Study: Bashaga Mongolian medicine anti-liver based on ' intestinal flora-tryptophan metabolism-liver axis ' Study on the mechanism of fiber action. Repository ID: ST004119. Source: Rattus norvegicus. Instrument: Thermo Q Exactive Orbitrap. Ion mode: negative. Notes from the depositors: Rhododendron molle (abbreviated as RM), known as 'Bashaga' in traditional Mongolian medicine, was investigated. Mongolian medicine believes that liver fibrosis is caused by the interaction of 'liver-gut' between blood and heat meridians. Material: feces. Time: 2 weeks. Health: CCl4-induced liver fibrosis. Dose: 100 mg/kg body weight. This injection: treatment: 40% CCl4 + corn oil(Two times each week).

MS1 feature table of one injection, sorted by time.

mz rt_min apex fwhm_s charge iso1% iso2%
263.9514 1.20 4.8e5 8 - - -
322.9163 1.20 4.8e5 10 - - -
279.9201 1.20 4.7e5 8 1 31 57
298.8834 1.20 4.4e5 8 - - -
276.9537 1.20 4.2e5 11 - - -
389.8860 1.20 3.8e5 8 - - -
156.9618 1.20 3.8e5 10 - - -
428.9161 1.20 3.2e5 8 - - -
359.9451 1.20 3.2e5 8 - - -
390.9334 1.20 3.0e5 8 - - -
427.9196 1.20 2.9e5 8 - - -
270.9431 1.20 2.8e5 8 - - -
148.9678 1.20 2.6e5 10 - - -
360.9408 1.20 2.6e5 8 - - -
293.9438 1.20 2.3e5 8 - - -
307.9246 1.20 2.3e5 8 - - -
428.8408 1.20 2.1e5 11 - - -
344.8889 1.20 2.1e5 8 1 35 -
314.8610 1.20 2.1e5 8 - - -
503.8669 1.20 1.9e5 8 - - -
458.8685 1.20 1.8e5 8 - - -
321.8982 1.20 1.8e5 10 - - -
405.8636 1.20 1.8e5 10 - - -
234.9345 1.20 1.7e5 8 - - -
278.9073 1.20 1.6e5 8 - - -
300.8808 1.20 1.4e5 8 - - -
286.9206 1.20 1.4e5 8 - - -
292.9292 1.20 1.3e5 8 - - -
338.8885 1.20 1.3e5 8 - - -
413.8641 1.20 1.2e5 13 - - -
216.9683 1.20 1.2e5 8 - - -
320.8859 1.20 1.2e5 13 - - -
361.8911 1.20 1.1e5 8 - - -
256.9638 1.20 1.1e5 8 - - -
231.9157 1.20 1.1e5 10 - - -
318.8911 1.20 1.0e5 8 - - -
294.8929 1.20 8.9e4 8 - - -
156.9073 1.20 8.7e4 10 - - -
158.9706 1.20 8.0e4 13 - - -
200.9734 1.20 7.6e4 8 - - -
251.9250 1.20 6.2e4 8 - - -
164.9629 1.24 4.4e5 8 - - -
230.9083 1.24 3.3e5 13 1 27 -
148.9486 1.24 2.7e5 13 - - -
276.9136 1.24 1.9e5 13 - - -
306.9088 1.24 1.6e5 15 - - -
131.9776 1.24 1.1e5 11 - - -
265.8771 1.24 8.2e4 10 - - -
308.9053 1.24 8.0e4 15 - - -
323.8986 1.24 7.8e4 10 - - -
280.9046 1.24 7.3e4 8 - - -
164.9262 1.24 6.9e4 15 - - -
294.8797 1.24 6.3e4 10 - - -
153.8988 1.24 6.1e4 8 - - -
197.9015 1.27 5.0e5 13 - - -
100.9322 1.27 4.8e5 8 - - -
173.9252 1.27 4.3e5 11 - - -
116.9195 1.27 3.6e5 11 - - -
356.9234 1.27 3.6e5 11 - - -
129.9351 1.27 3.0e5 8 - - -
178.9768 1.27 2.9e5 6 - - -
457.8735 1.27 2.1e5 11 - - -
150.9457 1.27 1.3e5 17 - - -
147.9726 1.27 1.3e5 17 - - -
261.0758 1.27 1.3e5 6 - - -
232.9230 1.27 1.1e5 17 - - -
275.0559 1.27 1.1e5 9 - - -
113.9249 1.27 1.0e5 17 - - -
117.9178 1.27 8.7e4 13 - - -
411.8793 1.31 4.5e5 9 - - -
395.9048 1.31 3.5e5 9 - - -
440.8823 1.31 3.5e5 6 - - -
311.9433 1.31 3.1e5 6 - - -
508.8697 1.31 2.5e5 9 - - -
379.9307 1.31 1.9e5 6 - - -
343.8923 1.31 1.8e5 9 - - -
456.8581 1.31 1.3e5 6 - - -
547.8555 1.31 8.4e4 11 - - -
336.8520 1.31 7.4e4 9 - - -
359.8683 1.31 5.0e4 9 - - -
190.9275 1.34 4.8e5 13 - - -
145.9485 1.34 4.0e5 9 - - -
365.8856 1.34 3.7e5 7 - - -
380.9117 1.34 3.7e5 6 - - -
446.9021 1.34 3.4e5 6 - - -
281.9243 1.34 3.4e5 7 - - -
312.9245 1.34 3.4e5 6 - - -
427.8539 1.34 2.8e5 9 - - -
381.8604 1.34 2.7e5 7 - - -
297.8987 1.34 2.6e5 9 - - -
342.8775 1.34 2.5e5 7 - - -
213.0850 1.34 2.5e5 9 - - -
349.9118 1.34 2.4e5 7 - - -
258.9161 1.34 2.4e5 9 - - -
327.9171 1.34 2.4e5 9 - - -
244.9372 1.34 2.3e5 6 - - -
145.0971 1.34 2.2e5 11 - - -
265.9504 1.34 1.8e5 7 - - -
192.9280 1.34 1.6e5 11 - - -
230.0269 1.34 1.5e5 9 - - -
213.9363 1.34 1.5e5 7 - - -
184.9151 1.34 1.4e5 11 - - -
536.8841 1.34 1.4e5 9 - - -
333.9379 1.34 1.3e5 7 - - -
443.8291 1.34 1.0e5 9 - - -
222.0490 1.34 9.9e4 7 - - -
259.9305 1.34 9.8e4 15 - - -
200.8891 1.34 8.9e4 9 - - -
486.8668 1.34 8.3e4 15 - - -
262.9185 1.34 7.0e4 7 - - -
338.8669 1.34 6.2e4 7 - - -
238.9312 1.34 4.1e4 9 - - -
154.0611 1.38 3.6e5 13 - - -
188.9322 1.38 3.4e4 9 - - -
201.9054 1.42 1.0e5 11 - - -
104.0340 1.45 3.1e5 9 - - -
162.9388 1.45 2.1e5 13 - - -
183.9123 1.45 1.8e5 9 - - -
172.9570 1.45 1.6e5 9 - - -
154.9463 1.45 1.4e5 9 - - -
233.9704 1.45 1.1e5 11 - - -
181.8966 1.45 7.6e4 11 - - -
311.1223 1.45 6.6e4 9 - - -
291.1561 1.45 6.3e4 11 - - -
260.0344 1.49 4.5e5 13 1 8 -
221.8418 1.49 3.8e5 6 - - -
289.1404 1.49 3.6e5 13 - - -
119.9457 1.49 3.3e5 8 - - -
145.0607 1.49 3.3e5 8 - - -
132.8666 1.49 3.1e5 8 - - -
175.0714 1.49 2.1e5 13 - - -
261.9784 1.49 1.9e5 8 - - -
355.1176 1.49 1.8e5 11 1 23 -
134.8638 1.49 1.5e5 8 - - -
390.1516 1.49 1.1e5 15 - - -
180.8987 1.49 1.0e5 8 - - -
121.9428 1.49 9.7e4 6 - - -
135.9197 1.49 9.4e4 6 - - -
174.8861 1.49 9.4e4 11 - - -
325.1074 1.49 8.3e4 11 - - -
274.1407 1.49 6.9e4 19 - - -
260.9575 1.49 5.9e4 13 - - -
259.1197 1.49 4.5e4 8 - - -
315.0808 1.52 5.0e5 6 - - -
193.8147 1.52 4.4e5 6 - - -
270.9104 1.52 3.7e5 6 - - -
183.9697 1.52 3.5e5 11 - - -
242.0512 1.52 3.1e5 11 - - -
273.0379 1.52 2.8e5 11 - - -
102.0547 1.52 2.8e5 11 - - -
207.8360 1.52 2.6e5 8 - - -
317.1463 1.52 2.5e5 13 - - -
122.8929 1.52 2.3e5 11 - - -
125.8719 1.52 2.2e5 6 - - -
306.9987 1.52 2.2e5 13 - - -
241.0114 1.52 2.0e5 13 - - -
217.9306 1.52 1.8e5 8 - - -
205.8389 1.52 1.7e5 6 - - -
237.9382 1.52 1.6e5 8 - - -
234.9335 1.52 1.6e5 6 - - -
381.1082 1.52 1.5e5 13 - - -
194.9050 1.52 1.5e5 11 - - -
236.0341 1.52 1.4e5 8 - - -
269.9411 1.52 1.4e5 8 - - -
141.8668 1.52 1.4e5 15 - - -
217.0473 1.52 1.3e5 11 - - -
313.9498 1.52 1.3e5 8 - - -
260.1249 1.52 1.2e5 11 - - -
239.9378 1.52 1.1e5 6 - - -
214.0326 1.52 1.1e5 8 - - -
219.9690 1.52 1.1e5 6 - - -
190.9432 1.52 1.1e5 6 - - -
307.1508 1.52 1.0e5 21 - - -
275.0540 1.52 9.9e4 11 - - -
168.0323 1.52 9.8e4 8 - - -
143.8640 1.52 9.5e4 15 - - -
272.9742 1.52 8.8e4 11 - - -
255.0288 1.52 8.7e4 11 - - -
334.1252 1.52 8.7e4 13 - - -
307.1145 1.52 8.6e4 13 - - -
477.1371 1.52 8.6e4 11 - - -
227.9599 1.52 8.5e4 8 - - -
202.0826 1.52 8.4e4 11 - - -
205.0822 1.52 8.3e4 8 - - -
227.1144 1.52 8.3e4 13 - - -
241.7927 1.52 8.1e4 8 - - -
186.0511 1.52 7.9e4 11 - - -
287.1358 1.52 7.3e4 11 - - -
342.1301 1.52 5.6e4 8 - - -
222.0977 1.52 5.3e4 11 - - -
177.8438 1.52 5.0e4 13 - - -
253.0560 1.52 4.8e4 11 - - -
346.0101 1.56 5.1e5 8 - - -
185.0116 1.56 5.1e5 6 - - -
259.0125 1.56 4.8e5 8 - - -
231.0174 1.56 4.5e5 9 - - -
469.0512 1.56 4.4e5 13 1 12 -
270.9586 1.56 3.5e5 13 - - -
394.0203 1.56 3.3e5 9 - - -
256.0494 1.56 3.0e5 8 - - -
225.0609 1.56 3.0e5 15 - - -
232.0463 1.56 2.8e5 8 - - -
288.9524 1.56 2.8e5 11 - - -
168.9802 1.56 2.7e5 13 - - -
196.0276 1.56 2.7e5 11 - - -
212.0125 1.56 2.5e5 6 1 23 29
210.0070 1.56 2.2e5 9 - - -
139.9833 1.56 2.2e5 6 - - -
375.0604 1.56 2.1e5 9 - - -
143.0338 1.56 2.1e5 17 - - -
272.0622 1.56 2.1e5 9 - - -
150.9695 1.56 2.0e5 15 - - -
379.0204 1.56 2.0e5 11 - - -
182.0118 1.56 2.0e5 8 - - -
222.9912 1.56 2.0e5 9 - - -
167.9962 1.56 1.9e5 8 - - -
343.1234 1.56 1.8e5 11 - - -
240.0179 1.56 1.6e5 15 - - -
277.9727 1.56 1.6e5 19 - - -
272.0079 1.56 1.6e5 11 - - -
171.9095 1.56 1.6e5 23 - - -
259.0658 1.56 1.5e5 8 - - -
162.0761 1.56 1.5e5 8 - - -
245.0335 1.56 1.5e5 6 - - -
347.0182 1.56 1.5e5 11 - - -
209.0659 1.56 1.5e5 15 - - -
201.0066 1.56 1.4e5 9 - - -
446.1774 1.56 1.4e5 13 - - -
247.0400 1.56 1.3e5 8 - - -
181.0708 1.56 1.3e5 15 - - -
321.1300 1.56 1.3e5 15 - - -
362.1565 1.56 1.3e5 6 - - -
204.0870 1.56 1.3e5 17 - - -
273.1453 1.56 1.2e5 11 - - -
155.0008 1.56 1.2e5 6 - - -
201.9802 1.56 1.2e5 11 - - -
225.0292 1.56 1.2e5 6 - - -
243.0615 1.56 1.2e5 11 - - -
349.0185 1.56 1.1e5 6 - - -
229.9976 1.56 1.1e5 13 - - -
412.0305 1.56 1.1e5 9 - - -
215.0229 1.56 1.1e5 8 - - -
210.0434 1.56 1.1e5 9 - - -
123.9007 1.56 9.8e4 17 - - -
258.0287 1.56 9.3e4 8 - - -
280.1037 1.56 8.8e4 15 - - -
286.0601 1.56 8.5e4 13 - - -
296.9243 1.56 8.5e4 11 - - -
265.9949 1.56 8.5e4 11 - - -
240.0543 1.56 8.3e4 11 - - -
261.0725 1.56 8.1e4 11 - - -
321.0869 1.56 7.7e4 19 - - -
235.0025 1.56 7.6e4 13 - - -
232.0933 1.56 7.4e4 11 - - -
246.9880 1.56 7.2e4 11 - - -
276.9871 1.56 7.2e4 13 - - -
212.0228 1.56 7.0e4 17 - - -
272.0448 1.56 6.9e4 11 - - -
315.9796 1.56 6.9e4 13 - - -
157.0607 1.56 6.5e4 8 - - -
122.0235 1.56 6.4e4 23 - - -
318.0150 1.56 6.1e4 8 - - -
228.0620 1.56 5.9e4 11 - - -
264.9608 1.56 5.4e4 9 - - -
299.9962 1.56 5.4e4 11 - - -
148.9087 1.56 5.1e4 13 - - -
316.8926 1.56 4.6e4 11 - - -
208.0279 1.56 4.4e4 8 - - -
157.4854 1.56 4.3e4 8 - - -
182.9959 1.59 5.2e5 11 - - -
324.0933 1.59 3.7e5 11 - - -
180.0325 1.59 2.6e5 11 - - -
211.0006 1.59 1.8e5 11 - - -
178.0710 1.59 1.8e5 11 - - -
175.0237 1.59 1.7e5 15 - - -
188.0014 1.59 1.6e5 15 - - -
195.0072 1.59 1.4e5 11 - - -
274.0132 1.59 1.4e5 11 - - -
253.0132 1.59 1.2e5 19 - - -
262.9606 1.59 1.2e5 15 - - -
321.9625 1.59 1.1e5 17 - - -
258.9781 1.59 1.1e5 13 - - -
723.1506 1.59 8.7e4 13 - - -
209.0228 1.59 8.6e4 9 - - -
426.1248 1.59 6.7e4 9 - - -
250.0929 1.59 5.9e4 23 - - -
270.0651 1.59 4.9e4 19 - - -
187.0714 1.59 4.7e4 19 - - -
244.1663 1.59 4.4e4 19 - - -
217.9751 1.59 4.1e4 13 - - -
125.0231 1.59 3.0e4 17 - - -
195.0501 1.63 3.7e5 15 - - -
199.0273 1.63 3.4e5 9 - - -
131.0337 1.63 2.8e5 19 - - -
248.9704 1.63 2.3e5 13 - - -
171.9454 1.63 1.6e5 15 - - -
303.9522 1.63 1.6e5 15 - - -
152.9946 1.63 1.5e5 11 - - -
221.0772 1.63 1.4e5 9 - - -
323.9781 1.63 1.2e5 17 - - -
231.9673 1.63 1.1e5 17 - - -
316.0705 1.63 1.1e5 11 - - -
210.9911 1.63 1.1e5 13 - - -
347.0747 1.63 1.0e5 11 - - -
237.0610 1.63 1.0e5 15 - - -
172.9916 1.63 9.7e4 9 - - -
268.0858 1.63 9.5e4 9 - - -
293.9677 1.63 9.1e4 11 - - -
382.0201 1.63 8.1e4 11 - - -
122.9745 1.63 8.0e4 11 - - -
221.0231 1.63 7.5e4 15 - - -
187.0184 1.63 7.4e4 9 - - -
330.1304 1.63 6.5e4 9 - - -
225.0180 1.63 6.0e4 11 - - -
395.1781 1.63 5.9e4 9 - - -
194.0120 1.63 5.7e4 17 - - -
118.9315 1.63 5.4e4 23 - - -
186.8551 1.63 4.0e4 11 - - -
283.0613 1.63 3.6e4 15 - - -
247.9704 1.63 3.1e4 11 - - -
149.0444 1.66 5.3e5 17 1 6 -
179.0009 1.66 3.6e5 11 - - -
126.9038 1.66 3.4e5 9 - - -
247.9621 1.66 3.3e5 15 - - -
237.9331 1.66 3.2e5 9 - - -
224.8263 1.66 2.4e5 9 - - -
169.0166 1.66 2.4e5 15 - - -
237.0182 1.66 2.4e5 15 - - -
309.8868 1.66 2.0e5 11 - - -
311.8839 1.66 1.7e5 11 - - -
201.9198 1.66 1.6e5 19 - - -
282.0286 1.66 1.5e5 15 - - -
291.9521 1.66 1.3e5 11 - - -
277.9042 1.66 1.1e5 9 - - -
255.0176 1.66 1.1e5 13 - - -
239.9302 1.66 1.0e5 9 - - -
349.0096 1.66 1.0e5 9 - - -
267.0291 1.66 8.9e4 13 - - -
286.9534 1.66 8.3e4 15 - - -
170.0448 1.66 7.9e4 17 - - -
442.0986 1.66 7.2e4 11 - - -
246.1090 1.66 6.9e4 11 - - -
400.1464 1.66 6.8e4 21 - - -
285.0285 1.66 6.8e4 11 - - -
289.9731 1.66 5.8e4 15 - - -
116.9314 1.66 5.3e4 34 - - -
219.0616 1.66 5.2e4 8 - - -
201.9563 1.66 4.9e4 9 - - -
257.0333 1.66 4.0e4 9 - - -
179.9962 1.66 3.7e4 11 - - -
116.0339 1.66 3.6e4 13 - - -
424.1094 1.66 3.4e4 9 - - -
369.1035 1.66 3.1e4 19 - - -
139.0058 1.70 4.0e5 8 - - -
407.0957 1.70 3.4e5 8 - - -
173.0558 1.70 3.2e5 6 - - -
114.9328 1.70 3.0e5 126 - - -
300.0392 1.70 2.9e5 11 - - -
498.1144 1.70 2.9e5 8 - - -
491.1530 1.70 2.7e5 8 - - -
382.9208 1.70 2.0e5 11 - - -
344.9470 1.70 1.9e5 19 - - -
380.9239 1.70 1.8e5 8 - - -
459.0443 1.70 1.7e5 8 - - -
484.0154 1.70 1.6e5 8 - - -
439.0747 1.70 1.3e5 8 - - -
516.2040 1.70 1.2e5 9 - - -
441.0334 1.70 1.2e5 11 - - -
346.9442 1.70 1.2e5 19 - - -
205.0281 1.70 9.3e4 13 - - -
431.1041 1.70 8.7e4 8 - - -
222.0072 1.70 8.3e4 11 - - -
219.0979 1.70 8.2e4 11 - - -
308.9706 1.70 7.9e4 11 - - -
250.9976 1.70 7.7e4 17 - - -
464.1880 1.70 7.1e4 8 - - -
264.9525 1.70 7.0e4 15 - - -
440.0252 1.70 6.9e4 8 - - -
361.0102 1.70 6.2e4 8 - - -
389.1674 1.70 5.3e4 17 - - -
176.0918 1.70 5.3e4 13 - - -
264.0722 1.70 5.2e4 8 - - -
159.0764 1.70 5.2e4 15 - - -
238.0022 1.70 4.9e4 13 - - -
116.9229 1.70 4.2e4 24 - - -
353.0656 1.70 4.1e4 13 - - -
152.9852 1.73 3.6e5 11 - - -
241.0019 1.73 3.6e5 19 - - -
221.0660 1.73 2.1e5 15 - - -
362.9893 1.73 1.8e5 8 - - -
207.0502 1.73 1.8e5 13 - - -
318.9992 1.73 1.6e5 15 - - -
320.0077 1.73 1.5e5 15 - - -
160.0604 1.73 1.5e5 15 - - -
259.9861 1.73 1.4e5 6 - - -
906.3587 1.73 1.2e5 8 1 33 -
100.0390 1.73 1.2e5 13 - - -
142.0498 1.73 1.2e5 13 - - -
423.0466 1.73 8.5e4 8 - - -
234.0613 1.73 8.4e4 15 - - -
